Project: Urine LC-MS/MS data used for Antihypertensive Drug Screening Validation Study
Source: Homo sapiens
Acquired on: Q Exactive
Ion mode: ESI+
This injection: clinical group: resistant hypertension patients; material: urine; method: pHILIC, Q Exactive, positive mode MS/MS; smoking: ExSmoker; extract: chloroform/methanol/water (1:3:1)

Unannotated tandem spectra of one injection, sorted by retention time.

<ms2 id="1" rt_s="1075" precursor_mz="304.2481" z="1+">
<mass_to_charge>53.003 55.055 69.070 83.085 111.116 199.168</mass_to_charge>
<I>5 11 78 3 100 12</I>
</ms2>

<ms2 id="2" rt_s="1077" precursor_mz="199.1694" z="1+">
<mass_to_charge>53.003 55.055 69.070 83.086 111.116</mass_to_charge>
<I>8 16 100 4 82</I>
</ms2>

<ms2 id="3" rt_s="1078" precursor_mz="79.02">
<mass_to_charge>52.018 61.011 62.019 62.990 63.998 79.021</mass_to_charge>
<I>3 20 10 3 100 98</I>
</ms2>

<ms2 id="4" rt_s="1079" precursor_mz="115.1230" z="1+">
<mass_to_charge>55.054 57.057 72.081 74.096 98.096 115.123</mass_to_charge>
<I>35 7 100 48 6 4</I>
</ms2>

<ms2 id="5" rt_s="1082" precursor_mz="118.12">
<mass_to_charge>55.055 58.065 72.081 101.115 118.122</mass_to_charge>
<I>31 100 27 24 75</I>
</ms2>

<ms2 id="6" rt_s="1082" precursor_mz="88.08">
<mass_to_charge>53.039 58.065 60.081 70.065 71.049 71.068</mass_to_charge>
<I>3 3 3 100 4 5</I>
</ms2>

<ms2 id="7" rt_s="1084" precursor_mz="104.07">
<mass_to_charge>55.050 58.065 60.081 62.910</mass_to_charge>
<I>15 89 100 14</I>
</ms2>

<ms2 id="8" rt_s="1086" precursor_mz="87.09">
<mass_to_charge>53.039 58.065 70.065 87.092</mass_to_charge>
<I>12 5 100 17</I>
</ms2>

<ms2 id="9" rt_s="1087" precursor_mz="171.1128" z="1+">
<mass_to_charge>55.055 57.057 72.045 72.081 83.086 84.081 89.071 100.112 108.080 111.092 125.072 125.108 154.087 171.113</mass_to_charge>
<I>16 5 23 26 5 6 12 28 14 12 3 100 3 96</I>
</ms2>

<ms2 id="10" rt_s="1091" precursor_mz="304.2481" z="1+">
<mass_to_charge>53.003 55.055 69.070 74.096 83.086 111.116 199.168 212.095 276.159 287.220</mass_to_charge>
<I>6 11 80 13 3 100 23 13 5 3</I>
</ms2>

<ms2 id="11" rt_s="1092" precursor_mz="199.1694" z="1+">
<mass_to_charge>53.003 55.055 69.070 71.049 83.085 111.116 158.155</mass_to_charge>
<I>7 19 100 2 3 68 2</I>
</ms2>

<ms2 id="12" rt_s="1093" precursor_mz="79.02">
<mass_to_charge>52.018 61.011 62.019 62.990 63.998 79.021</mass_to_charge>
<I>2 20 8 2 93 100</I>
</ms2>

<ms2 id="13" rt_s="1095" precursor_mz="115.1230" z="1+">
<mass_to_charge>55.055 56.050 57.057 58.065 70.065 72.081 74.096 86.084 98.096 115.123</mass_to_charge>
<I>38 2 6 2 2 100 43 2 7 5</I>
</ms2>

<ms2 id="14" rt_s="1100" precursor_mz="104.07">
<mass_to_charge>58.065 60.081 62.982 104.071</mass_to_charge>
<I>100 45 18 21</I>
</ms2>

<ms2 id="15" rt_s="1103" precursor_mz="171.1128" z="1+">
<mass_to_charge>55.055 57.058 72.044 72.081 83.086 84.081 86.097 89.071 100.112 108.081 111.092 125.107 154.087 171.113</mass_to_charge>
<I>11 6 26 29 4 5 4 7 28 12 15 100 3 98</I>
</ms2>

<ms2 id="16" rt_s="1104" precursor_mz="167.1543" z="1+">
<mass_to_charge>70.065 95.059 109.076 123.092 124.113 125.073 125.107 126.128 137.108 138.115 139.123 167.154</mass_to_charge>
<I>4 4 4 17 5 4 32 4 7 8 17 100</I>
</ms2>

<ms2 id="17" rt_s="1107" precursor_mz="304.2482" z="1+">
<mass_to_charge>53.003 55.055 69.070 83.085 111.117 199.168</mass_to_charge>
<I>5 11 73 3 100 15</I>
</ms2>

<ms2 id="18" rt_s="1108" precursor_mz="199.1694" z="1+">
<mass_to_charge>53.003 55.055 56.965 69.070 83.086 111.117 158.155</mass_to_charge>
<I>10 16 2 100 3 68 3</I>
</ms2>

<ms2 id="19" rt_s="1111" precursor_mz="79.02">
<mass_to_charge>52.018 61.011 62.019 62.990 63.998 67.983 79.021</mass_to_charge>
<I>2 25 5 4 100 2 96</I>
</ms2>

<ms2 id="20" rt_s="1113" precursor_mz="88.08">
<mass_to_charge>53.039 70.065 71.049 71.068 88.076</mass_to_charge>
<I>2 60 4 11 100</I>
</ms2>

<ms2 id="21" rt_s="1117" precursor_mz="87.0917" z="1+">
<mass_to_charge>53.039 58.065 70.065 87.092</mass_to_charge>
<I>11 5 100 16</I>
</ms2>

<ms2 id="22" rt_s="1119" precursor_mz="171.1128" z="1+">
<mass_to_charge>55.055 57.058 70.065 72.044 72.081 84.081 86.097 89.071 100.112 107.058 108.081 111.092 125.107 171.113</mass_to_charge>
<I>15 5 6 22 28 4 3 4 28 3 12 15 100 90</I>
</ms2>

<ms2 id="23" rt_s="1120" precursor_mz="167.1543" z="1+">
<mass_to_charge>58.967 70.065 98.096 122.096 123.091 125.108 137.108 138.115 139.123 167.154</mass_to_charge>
<I>4 16 5 5 9 28 5 5 10 100</I>
</ms2>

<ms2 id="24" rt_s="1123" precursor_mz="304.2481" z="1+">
<mass_to_charge>53.003 55.055 69.070 83.085 111.117 199.168</mass_to_charge>
<I>5 12 75 2 100 12</I>
</ms2>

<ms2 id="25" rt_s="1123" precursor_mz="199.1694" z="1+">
<mass_to_charge>53.003 55.055 69.070 83.086 111.116 158.155</mass_to_charge>
<I>7 15 100 3 60 3</I>
</ms2>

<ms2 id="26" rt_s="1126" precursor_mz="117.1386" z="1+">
<mass_to_charge>55.055 58.065 68.948 72.081 73.084 74.096 100.075 100.112 105.006 117.139</mass_to_charge>
<I>21 35 4 50 6 6 8 100 5 8</I>
</ms2>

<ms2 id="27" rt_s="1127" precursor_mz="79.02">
<mass_to_charge>61.011 62.019 62.990 63.998 79.021</mass_to_charge>
<I>24 3 3 93 100</I>
</ms2>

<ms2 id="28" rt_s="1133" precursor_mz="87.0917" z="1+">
<mass_to_charge>53.039 58.065 70.065 87.092</mass_to_charge>
<I>12 6 100 17</I>
</ms2>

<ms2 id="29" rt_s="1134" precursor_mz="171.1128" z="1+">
<mass_to_charge>55.055 57.058 70.065 72.045 72.081 83.086 84.081 89.071 100.113 108.080 111.092 125.108 154.087 171.113</mass_to_charge>
<I>10 4 5 26 24 3 6 13 21 6 5 100 4 77</I>
</ms2>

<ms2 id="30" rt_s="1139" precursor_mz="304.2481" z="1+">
<mass_to_charge>53.003 55.055 69.070 71.049 83.086 111.117 199.168</mass_to_charge>
<I>5 10 82 3 3 100 12</I>
</ms2>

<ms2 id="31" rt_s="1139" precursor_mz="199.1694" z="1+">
<mass_to_charge>53.003 55.055 57.070 69.070 83.086 111.117 158.155 199.168</mass_to_charge>
<I>11 15 2 100 2 71 2 3</I>
</ms2>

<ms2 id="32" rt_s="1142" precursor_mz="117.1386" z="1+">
<mass_to_charge>55.055 58.066 72.081 73.084 84.919 87.880 100.075 100.112 117.139</mass_to_charge>
<I>12 46 51 6 5 5 14 100 9</I>
</ms2>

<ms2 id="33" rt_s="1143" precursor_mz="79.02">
<mass_to_charge>52.018 61.011 62.019 62.990 63.998 79.021</mass_to_charge>
<I>3 21 4 3 93 100</I>
</ms2>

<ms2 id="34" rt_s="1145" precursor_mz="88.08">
<mass_to_charge>60.081 66.047 70.065 71.068 88.076</mass_to_charge>
<I>3 2 69 4 100</I>
</ms2>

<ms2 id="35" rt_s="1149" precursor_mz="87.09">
<mass_to_charge>53.039 58.065 70.065 87.092</mass_to_charge>
<I>14 7 100 18</I>
</ms2>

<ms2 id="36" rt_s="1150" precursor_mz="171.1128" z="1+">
<mass_to_charge>55.054 57.058 70.065 72.044 72.081 83.086 84.081 89.071 100.112 108.081 111.092 113.108 125.108 171.113</mass_to_charge>
<I>12 10 5 22 25 4 10 16 21 8 11 3 100 85</I>
</ms2>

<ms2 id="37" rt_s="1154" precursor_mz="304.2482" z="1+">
<mass_to_charge>53.003 55.055 69.070 71.049 83.085 111.116 199.168</mass_to_charge>
<I>5 13 79 3 3 100 11</I>
</ms2>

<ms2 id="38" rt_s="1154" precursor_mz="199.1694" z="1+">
<mass_to_charge>53.003 55.054 67.054 69.070 111.116</mass_to_charge>
<I>10 15 2 100 65</I>
</ms2>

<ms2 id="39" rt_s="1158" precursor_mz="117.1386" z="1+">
<mass_to_charge>55.055 56.084 58.065 72.044 72.081 73.084 74.096 82.115 88.071 100.075 100.112</mass_to_charge>
<I>12 5 33 9 57 12 5 5 7 6 100</I>
</ms2>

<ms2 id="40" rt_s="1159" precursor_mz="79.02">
<mass_to_charge>61.011 62.019 62.990 63.998 79.021</mass_to_charge>
<I>23 8 3 97 100</I>
</ms2>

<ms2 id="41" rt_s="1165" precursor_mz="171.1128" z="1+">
<mass_to_charge>55.055 57.058 70.065 72.044 72.081 84.081 89.071 100.112 108.080 111.092 113.108 125.108 154.085 171.113</mass_to_charge>
<I>15 6 6 21 28 5 12 18 5 11 3 100 5 91</I>
</ms2>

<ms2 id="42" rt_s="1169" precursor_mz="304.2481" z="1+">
<mass_to_charge>53.003 55.055 69.070 83.086 111.117 199.168</mass_to_charge>
<I>5 11 70 3 100 13</I>
</ms2>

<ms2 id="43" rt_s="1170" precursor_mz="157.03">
<mass_to_charge>56.965 68.950 70.065 96.081 113.107 114.091 116.001</mass_to_charge>
<I>100 3 16 3 26 7 4</I>
</ms2>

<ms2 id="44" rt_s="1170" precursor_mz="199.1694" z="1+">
<mass_to_charge>53.003 55.055 56.965 69.070 111.116</mass_to_charge>
<I>10 17 2 100 70</I>
</ms2>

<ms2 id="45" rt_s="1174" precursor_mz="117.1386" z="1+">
<mass_to_charge>55.055 58.065 72.044 72.081 73.084 86.063 100.113 103.011 108.932</mass_to_charge>
<I>25 30 7 35 8 5 100 6 5</I>
</ms2>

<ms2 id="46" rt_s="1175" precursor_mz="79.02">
<mass_to_charge>52.018 61.011 62.019 62.990 63.998 79.021</mass_to_charge>
<I>2 20 6 4 92 100</I>
</ms2>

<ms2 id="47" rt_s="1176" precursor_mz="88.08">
<mass_to_charge>70.065 71.049 71.068</mass_to_charge>
<I>100 5 5</I>
</ms2>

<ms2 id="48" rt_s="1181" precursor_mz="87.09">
<mass_to_charge>53.039 58.065 70.065 87.092</mass_to_charge>
<I>13 5 100 13</I>
</ms2>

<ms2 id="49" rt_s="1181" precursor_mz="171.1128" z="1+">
<mass_to_charge>55.055 57.057 58.065 72.044 72.081 84.081 89.071 100.112 108.080 111.092 125.107 126.092 171.113</mass_to_charge>
<I>5 11 2 22 21 6 4 19 6 5 100 3 81</I>
</ms2>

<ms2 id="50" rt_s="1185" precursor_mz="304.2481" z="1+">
<mass_to_charge>53.003 55.055 69.070 71.049 83.086 111.116 199.168</mass_to_charge>
<I>6 12 79 3 2 100 12</I>
</ms2>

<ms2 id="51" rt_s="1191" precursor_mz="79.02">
<mass_to_charge>52.019 61.011 62.019 62.990 63.998 79.021</mass_to_charge>
<I>2 21 3 2 100 98</I>
</ms2>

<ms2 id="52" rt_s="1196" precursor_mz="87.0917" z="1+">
<mass_to_charge>53.039 58.065 70.065 87.092</mass_to_charge>
<I>14 7 100 14</I>
</ms2>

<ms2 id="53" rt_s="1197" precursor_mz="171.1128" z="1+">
<mass_to_charge>55.055 57.058 58.065 60.074 72.044 72.081 84.081 89.071 100.112 108.081 111.092 125.108 134.870 171.113</mass_to_charge>
<I>10 12 3 2 22 25 4 10 29 13 6 100 3 93</I>
</ms2>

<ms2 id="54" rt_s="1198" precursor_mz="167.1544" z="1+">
<mass_to_charge>57.958 70.065 81.023 111.092 123.092 125.108 139.123 152.132 167.154</mass_to_charge>
<I>4 5 4 5 17 24 8 5 100</I>
</ms2>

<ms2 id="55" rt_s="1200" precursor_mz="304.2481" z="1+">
<mass_to_charge>53.003 55.055 69.070 83.086 111.116 199.168</mass_to_charge>
<I>5 12 77 4 100 10</I>
</ms2>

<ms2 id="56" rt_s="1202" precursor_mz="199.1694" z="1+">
<mass_to_charge>53.003 55.055 69.070 83.086 111.117</mass_to_charge>
<I>12 16 100 3 72</I>
</ms2>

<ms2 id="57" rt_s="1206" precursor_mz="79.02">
<mass_to_charge>61.011 62.019 62.990 63.998 79.021</mass_to_charge>
<I>23 3 3 84 100</I>
</ms2>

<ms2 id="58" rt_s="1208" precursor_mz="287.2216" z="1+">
<mass_to_charge>53.002 55.055 69.070 106.914 111.116 116.142 119.840</mass_to_charge>
<I>4 17 100 3 98 4 3</I>
</ms2>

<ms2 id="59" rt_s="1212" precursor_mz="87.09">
<mass_to_charge>53.039 58.065 70.065 87.092</mass_to_charge>
<I>10 7 100 18</I>
</ms2>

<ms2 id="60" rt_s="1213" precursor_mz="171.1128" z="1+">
<mass_to_charge>55.055 57.058 70.065 72.045 72.081 83.086 84.081 89.071 100.112 108.082 111.092 125.108 171.113</mass_to_charge>
<I>11 5 2 19 20 2 9 3 19 8 11 100 79</I>
</ms2>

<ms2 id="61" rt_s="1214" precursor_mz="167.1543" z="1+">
<mass_to_charge>70.065 122.097 123.092 125.108 137.951 138.115 139.123 167.154</mass_to_charge>
<I>5 4 15 19 4 5 19 100</I>
</ms2>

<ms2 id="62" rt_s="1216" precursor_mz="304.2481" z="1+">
<mass_to_charge>53.002 55.055 69.070 71.049 83.085 111.116 199.169</mass_to_charge>
<I>6 13 79 2 4 100 13</I>
</ms2>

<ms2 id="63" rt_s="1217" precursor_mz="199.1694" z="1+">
<mass_to_charge>53.003 55.055 67.054 69.070 111.117</mass_to_charge>
<I>9 16 2 100 65</I>
</ms2>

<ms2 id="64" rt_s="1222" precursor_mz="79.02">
<mass_to_charge>61.011 62.019 63.998 79.021</mass_to_charge>
<I>22 7 100 98</I>
</ms2>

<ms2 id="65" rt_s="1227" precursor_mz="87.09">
<mass_to_charge>53.039 58.065 70.065 87.092</mass_to_charge>
<I>12 8 100 15</I>
</ms2>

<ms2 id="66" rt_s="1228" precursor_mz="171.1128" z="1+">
<mass_to_charge>55.055 57.057 70.065 72.044 72.080 77.895 83.085 84.081 89.071 100.113 108.080 111.092 125.108 171.113</mass_to_charge>
<I>11 5 5 29 19 2 3 3 13 21 6 11 100 87</I>
</ms2>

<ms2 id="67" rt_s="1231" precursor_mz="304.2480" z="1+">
<mass_to_charge>53.002 55.054 69.070 71.049 83.086 111.116 199.169</mass_to_charge>
<I>5 12 76 3 2 100 14</I>
</ms2>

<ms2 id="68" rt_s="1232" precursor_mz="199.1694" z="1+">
<mass_to_charge>53.003 55.055 56.965 69.070 111.116 199.169</mass_to_charge>
<I>9 13 2 100 68 2</I>
</ms2>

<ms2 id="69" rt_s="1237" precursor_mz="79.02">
<mass_to_charge>61.011 62.019 62.990 63.998 79.021</mass_to_charge>
<I>27 7 3 95 100</I>
</ms2>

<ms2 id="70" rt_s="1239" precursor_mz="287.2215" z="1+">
<mass_to_charge>53.003 55.055 69.070 83.085 111.116 213.240</mass_to_charge>
<I>7 17 94 4 100 4</I>
</ms2>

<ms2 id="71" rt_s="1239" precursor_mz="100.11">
<mass_to_charge>55.055 58.029 72.081 83.086 100.112</mass_to_charge>
<I>38 4 35 18 100</I>
</ms2>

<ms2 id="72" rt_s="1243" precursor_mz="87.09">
<mass_to_charge>53.039 58.065 70.065 87.092</mass_to_charge>
<I>13 8 100 16</I>
</ms2>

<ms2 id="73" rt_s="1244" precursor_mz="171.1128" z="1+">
<mass_to_charge>55.055 57.058 69.070 72.044 72.081 84.081 89.071 100.112 108.080 111.092 125.107 148.155 154.087 171.113</mass_to_charge>
<I>6 5 3 16 19 4 15 24 12 6 100 2 5 72</I>
</ms2>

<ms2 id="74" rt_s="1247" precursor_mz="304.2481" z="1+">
<mass_to_charge>53.003 55.055 69.070 83.086 111.116 199.169</mass_to_charge>
<I>7 15 85 4 100 14</I>
</ms2>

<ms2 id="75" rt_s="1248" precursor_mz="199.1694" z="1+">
<mass_to_charge>53.003 55.055 69.070 71.049 83.086 111.116 158.155</mass_to_charge>
<I>6 15 100 2 2 68 2</I>
</ms2>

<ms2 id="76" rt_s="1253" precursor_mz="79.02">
<mass_to_charge>61.011 62.019 62.990 63.998 79.021</mass_to_charge>
<I>26 9 3 97 100</I>
</ms2>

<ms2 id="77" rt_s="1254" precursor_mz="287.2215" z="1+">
<mass_to_charge>53.003 55.055 69.070 74.953 102.087 111.116 190.205 199.169</mass_to_charge>
<I>3 13 89 2 2 100 2 3</I>
</ms2>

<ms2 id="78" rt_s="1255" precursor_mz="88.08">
<mass_to_charge>53.039 70.065 71.049 71.068 75.956 88.076</mass_to_charge>
<I>2 69 3 5 2 100</I>
</ms2>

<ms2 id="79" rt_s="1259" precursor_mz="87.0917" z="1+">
<mass_to_charge>53.039 58.065 70.065 87.092</mass_to_charge>
<I>14 5 100 19</I>
</ms2>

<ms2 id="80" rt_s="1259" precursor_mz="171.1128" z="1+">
<mass_to_charge>55.055 57.057 70.065 72.045 72.081 79.938 84.009 84.081 89.071 100.112 108.080 111.092 125.108 171.113</mass_to_charge>
<I>10 10 3 17 22 2 2 9 9 18 12 10 100 92</I>
</ms2>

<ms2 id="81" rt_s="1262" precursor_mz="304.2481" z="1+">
<mass_to_charge>53.003 55.055 69.070 83.086 111.116 199.168</mass_to_charge>
<I>5 11 71 2 100 12</I>
</ms2>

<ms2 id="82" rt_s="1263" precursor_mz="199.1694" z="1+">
<mass_to_charge>53.003 55.055 69.070 83.086 111.117 158.155</mass_to_charge>
<I>12 16 100 3 71 3</I>
</ms2>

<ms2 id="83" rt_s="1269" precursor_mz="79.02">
<mass_to_charge>61.011 62.019 62.990 63.998 79.021</mass_to_charge>
<I>22 7 2 87 100</I>
</ms2>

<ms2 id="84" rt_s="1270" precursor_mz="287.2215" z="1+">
<mass_to_charge>53.003 55.055 69.070 111.116 134.148 199.169</mass_to_charge>
<I>7 13 87 100 3 4</I>
</ms2>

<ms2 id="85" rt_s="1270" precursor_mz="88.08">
<mass_to_charge>53.039 60.081 70.065 71.068 88.076</mass_to_charge>
<I>2 3 55 4 100</I>
</ms2>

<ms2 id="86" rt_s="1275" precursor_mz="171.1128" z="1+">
<mass_to_charge>55.055 57.058 70.065 72.044 72.081 83.085 89.071 100.112 108.080 111.092 125.108 126.092 154.087 171.113</mass_to_charge>
<I>5 8 3 16 14 3 5 18 4 3 100 2 2 71</I>
</ms2>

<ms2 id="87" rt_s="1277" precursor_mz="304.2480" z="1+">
<mass_to_charge>53.003 55.055 69.070 71.049 83.086 111.116 199.168</mass_to_charge>
<I>7 11 78 2 2 100 14</I>
</ms2>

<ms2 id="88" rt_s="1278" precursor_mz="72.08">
<mass_to_charge>55.055 56.050 57.058 60.996 72.081</mass_to_charge>
<I>20 1 11 1 100</I>
</ms2>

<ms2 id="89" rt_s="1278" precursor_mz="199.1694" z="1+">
<mass_to_charge>53.003 55.055 69.070 71.049 83.085 111.116</mass_to_charge>
<I>10 13 100 2 2 69</I>
</ms2>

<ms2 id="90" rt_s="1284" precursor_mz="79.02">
<mass_to_charge>61.011 62.019 62.990 63.998 79.021</mass_to_charge>
<I>23 6 3 89 100</I>
</ms2>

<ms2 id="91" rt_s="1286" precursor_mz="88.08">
<mass_to_charge>53.003 54.042 60.081 69.945 70.065 71.049 71.068 88.076</mass_to_charge>
<I>3 2 2 2 71 3 4 100</I>
</ms2>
